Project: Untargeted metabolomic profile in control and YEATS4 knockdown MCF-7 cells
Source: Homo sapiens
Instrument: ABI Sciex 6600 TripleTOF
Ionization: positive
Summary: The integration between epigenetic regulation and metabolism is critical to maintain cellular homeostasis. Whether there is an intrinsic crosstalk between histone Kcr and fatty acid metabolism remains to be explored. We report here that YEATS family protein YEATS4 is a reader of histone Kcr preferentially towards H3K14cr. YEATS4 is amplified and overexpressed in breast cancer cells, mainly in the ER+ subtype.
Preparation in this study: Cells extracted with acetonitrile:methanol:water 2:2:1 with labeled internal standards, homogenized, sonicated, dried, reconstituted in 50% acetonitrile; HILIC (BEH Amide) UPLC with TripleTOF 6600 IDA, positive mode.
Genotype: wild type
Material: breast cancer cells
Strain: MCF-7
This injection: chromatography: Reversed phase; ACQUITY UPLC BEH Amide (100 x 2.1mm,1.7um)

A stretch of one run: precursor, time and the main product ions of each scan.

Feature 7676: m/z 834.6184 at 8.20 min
	mz = 834.622; I = 100
	mz = 129.114; I = 40
	mz = 223.996; I = 40
	mz = 226.187; I = 40
	mz = 226.987; I = 40
	mz = 83.917; I = 20
	mz = 89.964; I = 20
	mz = 207.261; I = 20
	mz = 223.126; I = 20
	mz = 223.782; I = 20
	mz = 224.150; I = 20
	mz = 224.822; I = 20
	mz = 225.883; I = 20
	mz = 227.841; I = 20
	mz = 227.998; I = 20
	mz = 252.005; I = 20
	mz = 323.785; I = 20
	mz = 356.019; I = 20

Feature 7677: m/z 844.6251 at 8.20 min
	mz = 828.127; I = 100
	mz = 828.289; I = 71
	mz = 828.463; I = 65
	mz = 834.456; I = 30
	mz = 828.620; I = 29
	mz = 834.618; I = 15
	mz = 834.951; I = 14
	mz = 834.785; I = 13
	mz = 827.957; I = 6
	mz = 828.786; I = 5
	mz = 136.084; I = 3
	mz = 184.076; I = 3
	mz = 477.200; I = 3
	mz = 657.581; I = 3
	mz = 774.668; I = 3
	mz = 810.624; I = 3
	mz = 834.298; I = 3
	mz = 835.138; I = 3

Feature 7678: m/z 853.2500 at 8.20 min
	mz = 828.297; I = 100
	mz = 828.458; I = 60
	mz = 828.115; I = 59
	mz = 828.632; I = 18
	mz = 86.100; I = 13
	mz = 827.969; I = 13
	mz = 136.074; I = 9
	mz = 287.147; I = 9
	mz = 817.396; I = 9
	mz = 823.515; I = 9
	mz = 823.805; I = 9
	mz = 823.971; I = 9
	mz = 825.266; I = 9
	mz = 834.785; I = 9
	mz = 836.406; I = 9
	mz = 845.122; I = 9
	mz = 184.204; I = 4
	mz = 223.120; I = 4

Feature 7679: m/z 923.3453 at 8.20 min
	mz = 86.099; I = 100
	mz = 288.155; I = 50
	mz = 516.954; I = 50
	mz = 899.756; I = 50
	mz = 899.916; I = 50
	mz = 900.178; I = 50
	mz = 900.431; I = 50
	mz = 900.616; I = 50
	mz = 903.917; I = 50
	mz = 204.973; I = 25
	mz = 217.138; I = 25
	mz = 223.099; I = 25
	mz = 254.124; I = 25
	mz = 297.925; I = 25
	mz = 558.235; I = 25
	mz = 585.896; I = 25
	mz = 721.100; I = 25
	mz = 725.348; I = 25

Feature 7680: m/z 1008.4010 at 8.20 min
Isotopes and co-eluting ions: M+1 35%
	mz = 487.183; I = 100
	mz = 649.243; I = 53
	mz = 325.130; I = 43
	mz = 86.102; I = 26
	mz = 287.157; I = 26
	mz = 899.689; I = 26
	mz = 129.105; I = 17
	mz = 811.320; I = 17
	mz = 899.507; I = 17
	mz = 900.262; I = 17
	mz = 981.269; I = 17
	mz = 981.370; I = 17
	mz = 981.581; I = 17
	mz = 985.910; I = 17
	mz = 66.050; I = 9
	mz = 217.130; I = 9
	mz = 232.253; I = 9
	mz = 289.108; I = 9

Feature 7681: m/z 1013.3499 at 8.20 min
	mz = 1013.338; I = 100
	mz = 993.554; I = 52
	mz = 993.940; I = 42
	mz = 993.758; I = 35
	mz = 994.148; I = 19
	mz = 994.325; I = 14
	mz = 325.114; I = 10
	mz = 899.845; I = 10
	mz = 981.370; I = 10
	mz = 993.355; I = 10
	mz = 1008.284; I = 10
	mz = 230.131; I = 5
	mz = 276.187; I = 5
	mz = 286.714; I = 5
	mz = 310.090; I = 5
	mz = 348.740; I = 5
	mz = 418.478; I = 5
	mz = 470.771; I = 5

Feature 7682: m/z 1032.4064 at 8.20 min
	mz = 1032.409; I = 100
	mz = 222.101; I = 99
	mz = 708.288; I = 77
	mz = 993.545; I = 73
	mz = 384.167; I = 59
	mz = 870.356; I = 59
	mz = 1014.376; I = 59
	mz = 204.093; I = 44
	mz = 325.127; I = 44
	mz = 852.340; I = 44
	mz = 993.359; I = 44
	mz = 993.771; I = 44
	mz = 993.957; I = 44
	mz = 1013.378; I = 44
	mz = 168.067; I = 29
	mz = 366.156; I = 29
	mz = 487.189; I = 29
	mz = 528.198; I = 29

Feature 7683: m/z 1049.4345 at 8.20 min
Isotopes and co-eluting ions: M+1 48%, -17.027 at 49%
	mz = 222.105; I = 100
	mz = 1032.418; I = 72
	mz = 870.340; I = 65
	mz = 204.093; I = 26
	mz = 325.124; I = 26
	mz = 384.167; I = 26
	mz = 546.223; I = 26
	mz = 1014.398; I = 26
	mz = 708.311; I = 20
	mz = 163.062; I = 13
	mz = 487.186; I = 13
	mz = 649.229; I = 13
	mz = 852.340; I = 13
	mz = 857.485; I = 13
	mz = 993.754; I = 13
	mz = 997.936; I = 13
	mz = 214.990; I = 7
	mz = 215.155; I = 7

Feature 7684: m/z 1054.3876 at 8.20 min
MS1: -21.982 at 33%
	mz = 1054.389; I = 100
	mz = 870.336; I = 2
	mz = 1032.413; I = 2
	mz = 222.112; I = 1
	mz = 310.256; I = 1
	mz = 447.936; I = 1
	mz = 536.297; I = 1
	mz = 708.288; I = 1
	mz = 852.336; I = 1
	mz = 899.689; I = 1
	mz = 984.957; I = 1
	mz = 1002.928; I = 1
	mz = 1014.416; I = 1
	mz = 1032.030; I = 1
	mz = 1050.550; I = 1
	mz = 255.066; I = 1
	mz = 293.271; I = 1
	mz = 298.189; I = 1

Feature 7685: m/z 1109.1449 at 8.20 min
	mz = 1109.145; I = 100
	mz = 1054.394; I = 20
	mz = 1054.225; I = 6
	mz = 457.002; I = 3
	mz = 640.222; I = 3
	mz = 753.114; I = 3
	mz = 982.171; I = 3
	mz = 1045.010; I = 3
	mz = 234.975; I = 1
	mz = 248.120; I = 1
	mz = 256.178; I = 1
	mz = 267.894; I = 1
	mz = 377.063; I = 1
	mz = 388.094; I = 1
	mz = 391.334; I = 1
	mz = 395.183; I = 1
	mz = 522.969; I = 1
	mz = 537.635; I = 1

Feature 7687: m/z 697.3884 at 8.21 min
	mz = 655.575; I = 100
	mz = 655.788; I = 100
	mz = 70.068; I = 50
	mz = 102.065; I = 50
	mz = 129.116; I = 50
	mz = 139.016; I = 50
	mz = 148.075; I = 50
	mz = 149.158; I = 50
	mz = 166.092; I = 50
	mz = 179.924; I = 50
	mz = 184.076; I = 50
	mz = 205.090; I = 50
	mz = 213.092; I = 50
	mz = 330.836; I = 50
	mz = 344.165; I = 50
	mz = 348.966; I = 50
	mz = 439.955; I = 50
	mz = 559.636; I = 50

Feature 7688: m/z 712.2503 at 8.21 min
	mz = 106.053; I = 100
	mz = 60.046; I = 60
	mz = 86.098; I = 60
	mz = 84.083; I = 40
	mz = 129.105; I = 40
	mz = 187.076; I = 40
	mz = 258.125; I = 40
	mz = 638.545; I = 40
	mz = 655.593; I = 40
	mz = 655.978; I = 40
	mz = 658.775; I = 40
	mz = 658.977; I = 40
	mz = 659.182; I = 40
	mz = 661.378; I = 40
	mz = 661.573; I = 40
	mz = 661.978; I = 40
	mz = 664.765; I = 40
	mz = 697.543; I = 40

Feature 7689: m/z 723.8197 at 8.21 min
	mz = 659.179; I = 100
	mz = 106.056; I = 50
	mz = 217.086; I = 50
	mz = 226.126; I = 50
	mz = 649.358; I = 50
	mz = 655.579; I = 50
	mz = 656.392; I = 50
	mz = 658.778; I = 50
	mz = 658.966; I = 50
	mz = 661.584; I = 50
	mz = 674.818; I = 50
	mz = 709.815; I = 50
	mz = 712.333; I = 50
	mz = 723.816; I = 50
	mz = 72.976; I = 25
	mz = 81.019; I = 25
	mz = 171.955; I = 25
	mz = 187.060; I = 25

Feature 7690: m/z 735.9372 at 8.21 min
	mz = 70.067; I = 100
	mz = 610.124; I = 94
	mz = 330.179; I = 37
	mz = 610.381; I = 37
	mz = 86.096; I = 30
	mz = 169.140; I = 30
	mz = 217.092; I = 22
	mz = 564.361; I = 22
	mz = 593.664; I = 22
	mz = 610.617; I = 22
	mz = 684.384; I = 22
	mz = 724.898; I = 22
	mz = 129.108; I = 15
	mz = 185.107; I = 15
	mz = 197.138; I = 15
	mz = 240.141; I = 15
	mz = 363.214; I = 15
	mz = 436.287; I = 15

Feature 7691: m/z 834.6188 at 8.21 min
	mz = 834.610; I = 100
	mz = 610.364; I = 11
	mz = 610.624; I = 11
	mz = 817.488; I = 11
	mz = 141.092; I = 7
	mz = 610.117; I = 7
	mz = 686.743; I = 7
	mz = 752.150; I = 7
	mz = 813.170; I = 7
	mz = 813.499; I = 7
	mz = 813.683; I = 7
	mz = 813.820; I = 7
	mz = 817.279; I = 7
	mz = 821.640; I = 7
	mz = 170.137; I = 4
	mz = 187.078; I = 4
	mz = 188.017; I = 4
	mz = 197.981; I = 4

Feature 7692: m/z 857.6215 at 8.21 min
	mz = 834.618; I = 100
	mz = 828.131; I = 73
	mz = 834.785; I = 66
	mz = 834.448; I = 47
	mz = 828.284; I = 42
	mz = 834.947; I = 29
	mz = 828.450; I = 23
	mz = 828.612; I = 23
	mz = 827.957; I = 18
	mz = 204.094; I = 12
	mz = 710.973; I = 12
	mz = 822.462; I = 12
	mz = 828.830; I = 12
	mz = 829.118; I = 12
	mz = 834.289; I = 12
	mz = 835.126; I = 12
	mz = 838.293; I = 12
	mz = 838.626; I = 12

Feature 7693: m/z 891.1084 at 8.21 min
	mz = 828.292; I = 100
	mz = 828.131; I = 80
	mz = 828.466; I = 80
	mz = 838.455; I = 60
	mz = 807.198; I = 40
	mz = 828.632; I = 40
	mz = 834.602; I = 40
	mz = 834.801; I = 40
	mz = 108.963; I = 20
	mz = 136.080; I = 20
	mz = 165.217; I = 20
	mz = 177.092; I = 20
	mz = 186.928; I = 20
	mz = 212.086; I = 20
	mz = 264.271; I = 20
	mz = 282.987; I = 20
	mz = 376.953; I = 20
	mz = 381.958; I = 20

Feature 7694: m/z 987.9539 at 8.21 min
	mz = 987.963; I = 100
	mz = 828.123; I = 11
	mz = 828.284; I = 11
	mz = 138.950; I = 8
	mz = 890.933; I = 8
	mz = 891.097; I = 8
	mz = 85.927; I = 4
	mz = 147.119; I = 4
	mz = 165.956; I = 4
	mz = 216.995; I = 4
	mz = 234.090; I = 4
	mz = 278.769; I = 4
	mz = 287.933; I = 4
	mz = 313.848; I = 4
	mz = 417.909; I = 4
	mz = 593.267; I = 4
	mz = 608.306; I = 4
	mz = 673.041; I = 4

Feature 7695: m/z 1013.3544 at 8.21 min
	mz = 1013.360; I = 100
	mz = 993.563; I = 97
	mz = 993.749; I = 74
	mz = 988.369; I = 63
	mz = 988.157; I = 42
	mz = 987.954; I = 19
	mz = 993.957; I = 19
	mz = 994.143; I = 15
	mz = 993.355; I = 11
	mz = 423.212; I = 8
	mz = 985.107; I = 8
	mz = 987.764; I = 8
	mz = 988.563; I = 8
	mz = 994.352; I = 8
	mz = 50.037; I = 4
	mz = 119.141; I = 4
	mz = 165.070; I = 4
	mz = 181.053; I = 4

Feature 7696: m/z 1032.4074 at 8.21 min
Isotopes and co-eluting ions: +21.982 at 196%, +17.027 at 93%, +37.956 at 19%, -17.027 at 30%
	mz = 993.749; I = 100
	mz = 222.107; I = 67
	mz = 870.352; I = 63
	mz = 1014.380; I = 63
	mz = 852.340; I = 46
	mz = 708.277; I = 44
	mz = 384.158; I = 41
	mz = 204.094; I = 37
	mz = 325.122; I = 37
	mz = 1013.356; I = 37
	mz = 366.150; I = 30
	mz = 487.189; I = 30
	mz = 528.211; I = 30
	mz = 546.217; I = 30
	mz = 993.948; I = 30
	mz = 168.069; I = 22
	mz = 690.275; I = 22
	mz = 163.065; I = 15

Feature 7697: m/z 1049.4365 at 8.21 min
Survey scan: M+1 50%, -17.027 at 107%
	mz = 1032.400; I = 100
	mz = 222.107; I = 66
	mz = 870.340; I = 54
	mz = 384.166; I = 38
	mz = 852.332; I = 32
	mz = 1014.376; I = 31
	mz = 708.281; I = 26
	mz = 546.223; I = 26
	mz = 204.094; I = 23
	mz = 325.127; I = 23
	mz = 487.186; I = 18
	mz = 649.254; I = 18
	mz = 366.158; I = 9
	mz = 528.207; I = 9
	mz = 690.264; I = 9
	mz = 715.999; I = 9
	mz = 811.280; I = 9
	mz = 993.155; I = 9

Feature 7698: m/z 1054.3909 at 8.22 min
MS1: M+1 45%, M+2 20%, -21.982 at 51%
	mz = 1054.384; I = 100
	mz = 1032.400; I = 2
	mz = 870.344; I = 2
	mz = 1014.412; I = 2
	mz = 222.114; I = 1
	mz = 667.627; I = 1
	mz = 745.593; I = 1
	mz = 858.143; I = 1
	mz = 993.545; I = 1
	mz = 1050.896; I = 1
	mz = 1051.106; I = 1
	mz = 93.954; I = 1
	mz = 113.026; I = 1
	mz = 187.844; I = 1
	mz = 204.096; I = 1
	mz = 300.134; I = 1
	mz = 366.142; I = 1
	mz = 399.123; I = 1

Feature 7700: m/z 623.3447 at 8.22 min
	mz = 70.067; I = 100
	mz = 84.086; I = 100
	mz = 86.096; I = 100
	mz = 60.048; I = 50
	mz = 106.049; I = 50
	mz = 129.109; I = 50
	mz = 166.883; I = 50
	mz = 187.193; I = 50
	mz = 217.063; I = 50
	mz = 276.159; I = 50
	mz = 308.119; I = 50
	mz = 369.152; I = 50
	mz = 408.212; I = 50
	mz = 423.212; I = 50
	mz = 426.195; I = 50
	mz = 453.225; I = 50
	mz = 486.395; I = 50
	mz = 497.251; I = 50

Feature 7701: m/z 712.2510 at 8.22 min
	mz = 106.052; I = 100
	mz = 129.106; I = 51
	mz = 60.045; I = 34
	mz = 102.061; I = 34
	mz = 137.084; I = 34
	mz = 183.158; I = 34
	mz = 631.656; I = 34
	mz = 638.765; I = 34
	mz = 652.169; I = 34
	mz = 658.966; I = 34
	mz = 659.189; I = 34
	mz = 664.769; I = 34
	mz = 664.972; I = 34
	mz = 226.124; I = 17
	mz = 243.105; I = 17
	mz = 244.294; I = 17
	mz = 258.121; I = 17
	mz = 278.908; I = 17

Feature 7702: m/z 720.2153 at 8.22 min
	mz = 86.099; I = 100
	mz = 41.959; I = 67
	mz = 70.068; I = 67
	mz = 103.101; I = 67
	mz = 364.421; I = 67
	mz = 588.791; I = 67
	mz = 611.555; I = 67
	mz = 627.868; I = 67
	mz = 659.175; I = 67
	mz = 709.965; I = 67
	mz = 720.221; I = 67
	mz = 196.982; I = 33
	mz = 199.130; I = 33
	mz = 201.128; I = 33
	mz = 211.119; I = 33
	mz = 213.164; I = 33
	mz = 215.062; I = 33
	mz = 221.965; I = 33

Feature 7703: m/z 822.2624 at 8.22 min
	mz = 822.257; I = 100
	mz = 84.048; I = 5
	mz = 560.132; I = 5
	mz = 720.225; I = 5
	mz = 720.470; I = 5
	mz = 758.957; I = 5
	mz = 803.457; I = 5
	mz = 818.469; I = 5
	mz = 818.859; I = 5
	mz = 185.092; I = 2
	mz = 188.798; I = 2
	mz = 205.841; I = 2
	mz = 220.139; I = 2
	mz = 228.106; I = 2
	mz = 291.085; I = 2
	mz = 292.194; I = 2
	mz = 327.185; I = 2
	mz = 330.153; I = 2

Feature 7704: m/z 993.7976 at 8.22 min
	mz = 822.063; I = 100
	mz = 129.108; I = 95
	mz = 822.269; I = 56
	mz = 990.677; I = 56
	mz = 990.885; I = 56
	mz = 822.474; I = 45
	mz = 990.456; I = 45
	mz = 991.057; I = 45
	mz = 84.081; I = 34
	mz = 831.462; I = 34
	mz = 972.554; I = 34
	mz = 972.738; I = 34
	mz = 989.752; I = 34
	mz = 989.947; I = 34

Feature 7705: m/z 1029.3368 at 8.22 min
	mz = 993.549; I = 100
	mz = 993.740; I = 91
	mz = 993.948; I = 64
	mz = 994.148; I = 36
	mz = 993.346; I = 8
	mz = 994.750; I = 8
	mz = 1029.345; I = 8
	mz = 994.369; I = 6
	mz = 129.105; I = 4
	mz = 827.552; I = 4
	mz = 994.555; I = 4
	mz = 995.136; I = 4
	mz = 1002.545; I = 4
	mz = 1005.934; I = 4
	mz = 1009.740; I = 4
	mz = 1009.949; I = 4

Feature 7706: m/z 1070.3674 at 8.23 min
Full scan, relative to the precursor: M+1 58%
	mz = 993.953; I = 100
	mz = 175.123; I = 50
	mz = 533.167; I = 50
	mz = 608.112; I = 50
	mz = 733.764; I = 50
	mz = 1003.884; I = 50
	mz = 1029.358; I = 50
	mz = 1029.530; I = 50
	mz = 184.078; I = 25
	mz = 211.832; I = 25
	mz = 231.958; I = 25
	mz = 270.035; I = 25
	mz = 273.942; I = 25
	mz = 280.838; I = 25
	mz = 451.987; I = 25
	mz = 459.273; I = 25
	mz = 501.405; I = 25
	mz = 517.286; I = 25

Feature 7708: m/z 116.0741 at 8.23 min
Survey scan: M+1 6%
	mz = 70.067; I = 100
